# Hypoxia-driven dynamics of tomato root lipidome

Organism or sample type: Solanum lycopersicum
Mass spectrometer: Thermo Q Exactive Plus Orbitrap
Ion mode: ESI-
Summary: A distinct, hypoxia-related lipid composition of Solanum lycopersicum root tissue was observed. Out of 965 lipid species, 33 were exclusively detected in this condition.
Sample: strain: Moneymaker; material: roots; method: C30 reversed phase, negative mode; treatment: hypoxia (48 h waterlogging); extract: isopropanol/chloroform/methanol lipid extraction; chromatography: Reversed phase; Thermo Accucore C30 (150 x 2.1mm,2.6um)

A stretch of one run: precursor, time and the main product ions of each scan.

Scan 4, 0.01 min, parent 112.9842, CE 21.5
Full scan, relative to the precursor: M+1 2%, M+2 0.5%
68.994 999
112.984 99

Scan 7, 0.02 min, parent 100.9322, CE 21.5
70.008 38
100.932 999

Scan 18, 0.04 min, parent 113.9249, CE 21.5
68.994 170
69.998 180
97.930 120
101.022 13
105.135 13
113.925 999

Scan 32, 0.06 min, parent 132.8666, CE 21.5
100.932 64
115.919 999
132.867 365

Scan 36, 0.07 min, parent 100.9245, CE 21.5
70.892 10
70.896 16
100.925 999

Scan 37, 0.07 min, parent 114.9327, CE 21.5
68.994 40
97.930 95
99.924 584
114.933 999

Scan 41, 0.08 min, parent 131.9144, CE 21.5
99.924 190
100.932 52
115.919 999

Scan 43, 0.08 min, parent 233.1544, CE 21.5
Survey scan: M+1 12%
83.049 30
100.924 22
101.932 13
116.919 13
145.922 14
158.930 15
187.935 14
188.942 86
233.154 999

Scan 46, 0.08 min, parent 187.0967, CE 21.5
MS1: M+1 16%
97.930 48
98.938 49
99.924 59
113.925 111
115.919 52
116.927 45
125.096 444
125.872 50
159.893 63
187.097 999

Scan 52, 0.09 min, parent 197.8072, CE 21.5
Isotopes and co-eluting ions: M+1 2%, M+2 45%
103.919 42
123.901 23
141.912 22
160.841 74
162.838 237
197.807 999

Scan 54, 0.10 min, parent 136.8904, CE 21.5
93.033 77
100.924 13
136.890 999

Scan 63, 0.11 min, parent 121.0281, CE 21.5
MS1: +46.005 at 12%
88.892 28
94.029 45
100.924 41
121.028 999

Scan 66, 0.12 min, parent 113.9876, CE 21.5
62.913 87
68.994 967
69.998 857
71.084 146
71.088 283
97.930 999
113.988 118

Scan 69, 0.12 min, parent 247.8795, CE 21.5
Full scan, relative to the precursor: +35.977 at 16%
70.889 225
118.923 98
134.893 119
212.910 999

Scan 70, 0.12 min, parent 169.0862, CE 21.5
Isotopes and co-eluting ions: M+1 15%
71.049 74
125.060 114
125.096 999
134.893 779
169.086 396

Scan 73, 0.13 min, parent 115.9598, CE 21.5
70.656 121
99.924 999

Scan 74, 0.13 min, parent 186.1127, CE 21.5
97.065 29
99.924 55
115.920 35
125.096 705
127.075 29
142.913 43
186.113 999

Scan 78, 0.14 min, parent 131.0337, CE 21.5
69.033 74
84.081 45
85.064 157
87.044 568
98.938 59
99.924 736
107.032 47
113.023 98
113.925 999
131.034 222

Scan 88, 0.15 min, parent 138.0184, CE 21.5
96.096 44
99.924 180
108.020 68
138.018 999

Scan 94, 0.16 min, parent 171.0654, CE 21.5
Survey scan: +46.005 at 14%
97.930 94
115.919 117
121.010 88
127.075 999
127.112 93
134.893 655
135.894 283
136.891 683
140.090 93
171.065 464

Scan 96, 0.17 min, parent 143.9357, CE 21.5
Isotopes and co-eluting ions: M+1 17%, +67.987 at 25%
100.932 385
115.919 999

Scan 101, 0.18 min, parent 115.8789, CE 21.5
71.020 119
99.924 999
115.879 59

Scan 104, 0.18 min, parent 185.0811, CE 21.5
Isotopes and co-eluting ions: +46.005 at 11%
71.084 299
71.088 157
99.924 181
116.927 117
125.096 274
138.889 138
140.899 181
141.091 999
156.894 218
185.081 679

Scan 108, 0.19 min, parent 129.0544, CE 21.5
54.960 275
84.984 796
85.028 835
97.929 364
99.924 999
100.052 254
102.993 236

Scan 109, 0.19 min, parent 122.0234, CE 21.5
70.068 877
85.015 91
94.029 409
95.012 127
122.023 999

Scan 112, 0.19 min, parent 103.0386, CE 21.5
55.896 57
56.061 60
57.033 326
100.924 999
103.039 195

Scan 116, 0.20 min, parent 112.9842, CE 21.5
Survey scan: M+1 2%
68.994 999
112.984 96

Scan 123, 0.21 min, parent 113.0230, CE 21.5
68.994 999

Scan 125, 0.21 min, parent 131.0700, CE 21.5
85.064 134
87.044 400
99.924 891
106.991 57
112.887 46
113.925 999
131.070 209

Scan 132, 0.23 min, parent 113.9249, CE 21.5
68.994 129
69.998 140
97.930 103
113.925 999

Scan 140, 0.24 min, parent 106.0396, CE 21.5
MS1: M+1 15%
55.592 130
70.435 999
73.600 130
101.805 146
106.040 406

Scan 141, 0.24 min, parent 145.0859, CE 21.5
99.924 101
100.932 783
101.932 74
115.919 999
116.919 91
116.927 44

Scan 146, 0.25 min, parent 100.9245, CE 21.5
83.929 9
100.925 999

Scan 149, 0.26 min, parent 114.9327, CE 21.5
68.994 42
97.930 100
99.924 700
114.933 999

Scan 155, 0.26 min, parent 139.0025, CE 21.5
71.192 530
71.198 965
71.201 726
85.445 371
105.624 329
111.007 732
139.002 999

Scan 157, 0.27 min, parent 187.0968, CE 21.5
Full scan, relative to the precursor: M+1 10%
98.938 25
99.924 32
113.925 52
115.919 22
125.096 449
126.100 22
143.897 27
158.892 36
159.892 33
187.097 999

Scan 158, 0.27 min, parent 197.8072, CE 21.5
61.987 17
63.923 13
112.910 14
160.841 94
162.838 252
182.858 14
197.807 999

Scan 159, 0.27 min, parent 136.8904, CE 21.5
51.954 10
55.990 10
78.981 10
93.033 57
136.890 999

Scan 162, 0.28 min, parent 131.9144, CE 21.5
99.924 135
100.932 48
115.919 999

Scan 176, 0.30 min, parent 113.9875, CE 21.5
59.957 59
68.994 999
69.998 767
97.930 767
113.988 184

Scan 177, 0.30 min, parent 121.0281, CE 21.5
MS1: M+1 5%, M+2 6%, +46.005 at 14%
75.098 28
91.044 31
94.028 77
94.986 33
121.028 999

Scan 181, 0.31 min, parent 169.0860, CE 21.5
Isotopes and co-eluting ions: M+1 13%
71.049 116
97.064 40
125.060 61
125.096 999
134.893 380
169.086 394

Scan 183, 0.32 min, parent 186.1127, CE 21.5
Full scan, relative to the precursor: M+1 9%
84.920 33
99.924 48
125.096 753
142.897 39
158.892 48
186.113 999

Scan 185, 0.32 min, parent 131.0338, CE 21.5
85.065 83
87.044 310
98.938 55
99.924 548
113.925 999
131.034 239

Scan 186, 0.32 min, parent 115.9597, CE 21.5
70.182 229
99.924 999
115.960 59

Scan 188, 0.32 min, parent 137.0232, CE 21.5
89.076 149
93.033 999
99.924 348
137.023 990

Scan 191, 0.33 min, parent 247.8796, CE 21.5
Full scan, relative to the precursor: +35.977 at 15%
59.897 93
112.985 120
118.923 94
134.894 170
212.910 999

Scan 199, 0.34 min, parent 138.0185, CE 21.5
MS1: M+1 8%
76.083 43
94.028 48
99.924 92
108.020 127
138.018 999

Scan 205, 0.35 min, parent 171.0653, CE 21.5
70.894 510
80.894 98
109.065 104
115.919 99
127.075 999
127.111 134
134.894 504
135.893 198
136.891 466
171.065 501

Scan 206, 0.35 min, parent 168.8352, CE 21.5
70.879 84
71.049 68
125.060 55
125.096 999
134.893 401
168.835 817

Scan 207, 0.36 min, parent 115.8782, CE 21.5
99.924 999

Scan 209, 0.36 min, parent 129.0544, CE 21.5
84.983 546
85.028 999
99.924 861
101.023 517

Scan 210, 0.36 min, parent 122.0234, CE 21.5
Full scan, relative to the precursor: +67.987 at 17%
53.491 57
64.711 65
70.389 514
83.101 69
94.028 310
122.023 999

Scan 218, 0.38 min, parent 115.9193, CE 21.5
99.924 116
115.919 999

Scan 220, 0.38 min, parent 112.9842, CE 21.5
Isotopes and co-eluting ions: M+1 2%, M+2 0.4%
68.994 999
112.984 103

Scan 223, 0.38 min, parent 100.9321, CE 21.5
99.924 392
100.925 552
100.932 999
100.962 5
100.967 5

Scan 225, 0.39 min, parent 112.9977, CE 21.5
68.994 999

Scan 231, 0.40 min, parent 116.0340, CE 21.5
71.106 76
99.924 999

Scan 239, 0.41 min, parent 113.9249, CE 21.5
68.994 152
69.998 138
97.930 117
106.962 11
113.925 999

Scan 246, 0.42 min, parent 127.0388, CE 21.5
60.637 180
64.738 189
68.430 174
70.668 999
70.672 337
83.049 632
103.638 196
127.039 383

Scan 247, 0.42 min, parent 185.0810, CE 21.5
70.017 982
99.924 252
123.080 153
125.096 510
140.898 243
141.091 999
156.893 368
185.081 559

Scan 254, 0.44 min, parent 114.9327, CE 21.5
68.994 58
97.930 77
99.924 738
114.933 999

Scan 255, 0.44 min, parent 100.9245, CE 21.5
70.015 75
100.925 999

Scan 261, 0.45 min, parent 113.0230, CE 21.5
68.994 999

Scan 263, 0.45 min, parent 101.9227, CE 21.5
99.924 999
101.923 343

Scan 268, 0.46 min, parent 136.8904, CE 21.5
93.033 56
99.924 14
136.890 999

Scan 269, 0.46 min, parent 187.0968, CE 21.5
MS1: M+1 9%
98.937 23
113.925 30
115.919 19
125.096 474
126.099 32
158.892 25
159.893 38
169.086 23
187.097 999

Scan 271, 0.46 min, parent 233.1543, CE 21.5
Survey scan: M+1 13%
66.895 10
66.911 10
83.049 24
139.894 16
143.046 10
188.943 17
233.154 999

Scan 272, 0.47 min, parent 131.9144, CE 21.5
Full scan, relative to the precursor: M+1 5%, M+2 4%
99.924 120
100.932 59
115.919 999

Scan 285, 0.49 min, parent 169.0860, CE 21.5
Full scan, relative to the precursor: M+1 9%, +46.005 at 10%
71.049 102
123.080 56
125.060 82
125.096 999
126.099 79
134.864 94
134.893 437
141.091 53
153.923 48
169.086 398

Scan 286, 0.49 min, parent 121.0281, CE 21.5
70.911 175
94.028 73
121.028 999

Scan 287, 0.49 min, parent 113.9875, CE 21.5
51.035 76
68.994 999
69.997 821
97.930 727
113.988 133

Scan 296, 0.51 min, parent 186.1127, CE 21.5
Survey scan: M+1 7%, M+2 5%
125.096 809
142.094 35
158.892 52
186.113 999

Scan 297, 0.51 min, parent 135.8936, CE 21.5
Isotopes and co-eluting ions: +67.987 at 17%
53.039 27
93.033 36
99.924 131
135.893 999

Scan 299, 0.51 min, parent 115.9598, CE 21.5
71.017 66
99.924 999
115.960 60

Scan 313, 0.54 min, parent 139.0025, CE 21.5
111.008 605
137.127 210
139.003 999

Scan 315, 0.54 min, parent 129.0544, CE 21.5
84.984 999
85.028 394
97.930 341
99.924 464
129.054 451

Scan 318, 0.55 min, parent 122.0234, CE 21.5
56.576 98
67.574 83
70.876 407
78.790 81
94.028 408
116.281 83
122.023 999

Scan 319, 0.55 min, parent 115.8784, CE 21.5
99.924 999

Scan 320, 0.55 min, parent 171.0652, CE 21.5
97.930 92
109.064 114
113.925 94
114.933 115
127.075 999
127.111 102
134.893 261
135.893 171
136.891 209
171.065 360

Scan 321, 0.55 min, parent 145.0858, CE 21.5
99.924 70
100.932 665
101.932 88
115.919 999
116.919 95

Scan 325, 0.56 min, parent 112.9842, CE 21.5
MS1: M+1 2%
68.994 999
112.984 94

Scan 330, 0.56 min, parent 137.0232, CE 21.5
66.040 105
93.033 999
99.924 205
137.023 669

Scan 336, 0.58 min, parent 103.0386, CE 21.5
57.033 466
57.035 119
99.924 136
100.924 999
103.038 406

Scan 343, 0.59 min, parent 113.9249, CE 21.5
67.038 10
68.994 160
69.998 159
97.930 133
113.925 999

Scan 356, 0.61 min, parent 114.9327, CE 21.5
68.994 58
97.930 113
99.924 817
114.933 999

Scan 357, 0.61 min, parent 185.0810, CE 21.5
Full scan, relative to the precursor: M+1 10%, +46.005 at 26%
66.881 72
99.924 100
125.096 195
140.899 348
141.091 999
156.894 451
185.080 580

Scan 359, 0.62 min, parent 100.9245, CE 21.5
70.016 87
100.925 999

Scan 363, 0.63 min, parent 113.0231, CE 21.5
68.994 999

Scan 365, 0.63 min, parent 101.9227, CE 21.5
99.924 999
101.923 332

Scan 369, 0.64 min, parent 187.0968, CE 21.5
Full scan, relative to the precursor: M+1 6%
99.924 23
113.925 41
116.927 23
125.096 492
142.897 27
143.898 21
158.892 47
159.893 55
169.086 20
187.097 999

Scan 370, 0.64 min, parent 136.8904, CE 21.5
93.033 63
99.924 11
136.890 999

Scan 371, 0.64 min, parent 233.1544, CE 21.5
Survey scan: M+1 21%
83.049 18
130.905 13
139.894 11
233.154 999

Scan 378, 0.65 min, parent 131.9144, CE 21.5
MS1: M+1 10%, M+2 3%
99.924 129
100.932 56
115.919 999

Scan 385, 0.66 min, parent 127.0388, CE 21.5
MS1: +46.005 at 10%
51.969 473
83.049 999
121.049 507
127.039 871

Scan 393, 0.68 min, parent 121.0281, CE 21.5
70.889 163
94.028 49
121.028 999

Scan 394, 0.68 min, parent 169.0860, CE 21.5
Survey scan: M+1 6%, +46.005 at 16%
70.912 151
71.049 65
83.049 55
125.060 50
125.096 999
134.894 273
169.086 258

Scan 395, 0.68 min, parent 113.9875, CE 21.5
68.994 869
69.998 999
71.086 395
97.930 667
113.988 210

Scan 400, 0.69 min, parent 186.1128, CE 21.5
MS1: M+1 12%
125.096 726
127.888 32
141.904 32
142.123 29
186.113 999

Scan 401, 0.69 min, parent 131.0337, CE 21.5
63.883 81
75.041 59
85.064 187
87.044 554
88.046 67
99.924 720
113.925 999
131.034 317
